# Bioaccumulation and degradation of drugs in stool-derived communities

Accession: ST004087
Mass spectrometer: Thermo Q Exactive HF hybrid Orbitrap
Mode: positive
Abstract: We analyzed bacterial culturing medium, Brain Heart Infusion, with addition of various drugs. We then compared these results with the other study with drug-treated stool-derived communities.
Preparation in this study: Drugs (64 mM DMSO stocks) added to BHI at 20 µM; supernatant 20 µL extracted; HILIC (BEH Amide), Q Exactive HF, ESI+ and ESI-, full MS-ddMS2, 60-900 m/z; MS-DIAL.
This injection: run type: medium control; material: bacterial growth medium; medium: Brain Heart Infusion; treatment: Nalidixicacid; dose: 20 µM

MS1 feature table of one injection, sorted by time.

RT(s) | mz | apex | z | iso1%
180 | 340.1979 | 4.3e5 | - | -
180 | 612.0740 | 4.3e5 | - | -
180 | 327.2211 | 4.1e5 | - | -
180 | 258.1744 | 4.1e5 | - | -
180 | 319.1613 | 2.0e6 | 1 | 16
180 | 333.1883 | 2.0e6 | - | -
180 | 194.6496 | 1.5e6 | 2 | 32
180 | 294.1481 | 1.5e6 | - | -
180 | 244.1714 | 8.3e5 | - | -
180 | 349.2070 | 6.9e5 | - | -
180 | 429.2457 | 6.0e5 | - | -
180 | 459.3291 | 4.8e5 | - | -
180 | 448.2397 | 4.7e5 | - | -
180 | 192.1237 | 3.7e5 | - | -
180 | 436.7276 | 3.6e5 | - | -
180 | 311.6872 | 3.5e5 | - | -
181 | 270.1197 | 3.0e6 | 1 | 10
181 | 338.5129 | 1.7e6 | 3 | 58
181 | 649.8195 | 1.6e6 | 2 | 67
181 | 215.6479 | 1.1e6 | - | -
181 | 467.7408 | 1.1e6 | 2 | 63
181 | 163.1078 | 1.1e6 | - | -
181 | 523.7532 | 8.5e5 | 2 | 77
181 | 409.7348 | 8.0e5 | 2 | 34
181 | 654.3577 | 7.5e5 | - | -
181 | 374.2149 | 7.5e5 | - | -
181 | 237.1758 | 7.2e5 | - | -
181 | 405.2097 | 6.8e5 | - | -
181 | 279.6773 | 5.6e5 | - | -
181 | 323.2001 | 5.5e5 | - | -
181 | 287.6726 | 5.3e5 | - | -
181 | 256.6448 | 4.7e5 | - | -
181 | 287.6810 | 4.5e5 | - | -
181 | 418.2048 | 4.4e5 | - | -
181 | 434.2380 | 3.8e5 | - | -
181 | 342.1408 | 3.5e5 | - | -
181 | 327.6822 | 4.8e6 | 2 | 37
181 | 377.1304 | 4.1e6 | 1 | 12
181 | 387.7126 | 2.4e6 | 2 | 39
181 | 361.1830 | 1.7e6 | - | -
181 | 277.1506 | 1.3e6 | - | -
181 | 271.1038 | 1.2e6 | - | -
181 | 346.2087 | 1.1e6 | - | -
181 | 377.2030 | 9.7e5 | - | -
181 | 360.1989 | 7.8e5 | - | -
181 | 473.3450 | 7.7e5 | - | -
181 | 273.1737 | 7.5e5 | - | -
181 | 244.1239 | 6.8e5 | - | -
181 | 525.3151 | 5.9e5 | - | -
181 | 363.1990 | 4.8e5 | - | -
181 | 315.6878 | 4.1e5 | - | -
182 | 591.2939 | 4.5e6 | 2 | 60
182 | 397.2560 | 4.4e6 | 1 | 22
182 | 199.1316 | 1.6e6 | 2 | 22
182 | 205.1184 | 1.4e6 | - | -
182 | 325.1476 | 1.3e6 | 2 | 32
182 | 551.2313 | 1.2e6 | - | -
182 | 404.2270 | 1.1e6 | 2 | 45
182 | 213.2074 | 9.3e5 | - | -
182 | 526.7729 | 9.1e5 | 2 | 46
182 | 414.2167 | 8.0e5 | 2 | 37
182 | 618.3097 | 6.7e5 | - | -
182 | 287.1772 | 5.9e5 | - | -
182 | 803.3770 | 4.9e5 | - | -
182 | 366.2130 | 4.7e5 | - | -
182 | 238.1551 | 4.4e5 | - | -
182 | 258.6790 | 4.2e5 | - | -
182 | 298.6851 | 4.2e5 | - | -
182 | 373.6827 | 4.0e5 | - | -
182 | 459.2565 | 3.6e5 | - | -
182 | 411.2461 | 3.6e5 | - | -
182 | 542.7735 | 3.4e5 | - | -
182 | 321.2082 | 3.4e5 | - | -
182 | 290.1460 | 3.8e6 | - | -
182 | 289.1620 | 3.5e6 | 1 | 14
182 | 295.1501 | 1.5e6 | - | -
182 | 374.2764 | 1.4e6 | 1 | 18
182 | 335.1928 | 1.3e6 | 1 | 24
182 | 376.2192 | 1.2e6 | - | -
182 | 332.1931 | 1.0e6 | - | -
182 | 402.2827 | 7.9e5 | - | -
182 | 391.1941 | 7.9e5 | - | -
182 | 383.2403 | 7.7e5 | 1 | 22
182 | 319.1726 | 6.5e5 | - | -
182 | 489.1153 | 5.8e5 | - | -
182 | 408.2088 | 5.1e5 | - | -
182 | 307.2052 | 4.6e5 | - | -
182 | 286.6849 | 4.3e5 | 2 | 41
182 | 292.1634 | 3.6e5 | - | -
183 | 404.2140 | 4.2e6 | 1 | 13
183 | 517.3348 | 3.4e6 | 1 | 23
183 | 518.2654 | 2.3e6 | 2 | 51
183 | 362.2035 | 2.0e6 | - | -
183 | 146.1653 | 1.8e6 | - | -
183 | 201.6449 | 1.5e6 | - | -
183 | 363.1876 | 1.5e6 | 1 | 18
183 | 380.2032 | 1.2e6 | 1 | 21
183 | 187.6418 | 1.1e6 | - | -
183 | 432.2202 | 9.6e5 | - | -
183 | 237.1635 | 8.8e5 | - | -
